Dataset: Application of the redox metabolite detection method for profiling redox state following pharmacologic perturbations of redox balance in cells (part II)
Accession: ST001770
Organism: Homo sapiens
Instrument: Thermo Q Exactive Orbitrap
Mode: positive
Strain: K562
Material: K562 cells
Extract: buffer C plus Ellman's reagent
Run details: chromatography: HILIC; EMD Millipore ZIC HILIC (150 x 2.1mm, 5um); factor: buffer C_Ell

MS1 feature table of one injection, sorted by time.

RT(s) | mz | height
491 | 429.002 | 1.0e5
491 | 545.048 | 8.8e4
491 | 370.069 | 7.8e4
493 | 259.092 | 1.1e6
493 | 269.039 | 9.2e5
493 | 203.102 | 7.9e5
493 | 245.113 | 2.7e5
493 | 395.132 | 1.8e5
493 | 313.143 | 1.8e5
493 | 186.076 | 1.5e5
493 | 565.054 | 1.4e5
493 | 431.383 | 1.4e5
493 | 123.040 | 1.3e5
493 | 101.107 | 1.1e5
493 | 221.112 | 1.1e5
493 | 111.055 | 1.1e5
493 | 212.105 | 8.8e4
493 | 444.244 | 8.7e4
493 | 576.409 | 8.5e4
493 | 349.089 | 8.3e4
493 | 322.012 | 7.7e4
493 | 126.055 | 7.4e4
493 | 160.060 | 7.3e4
493 | 375.223 | 7.3e4
493 | 98.984 | 7.0e4
493 | 102.055 | 6.8e4
493 | 163.075 | 6.6e4
493 | 127.050 | 5.9e4
493 | 282.221 | 5.7e4
493 | 155.106 | 5.5e4
493 | 174.127 | 5.2e4
493 | 219.195 | 4.8e4
495 | 339.263 | 7.4e5
495 | 319.024 | 6.3e5
495 | 254.068 | 3.9e5
495 | 211.947 | 3.6e5
495 | 260.123 | 2.2e5
495 | 256.092 | 1.7e5
495 | 332.075 | 1.5e5
495 | 411.091 | 1.4e5
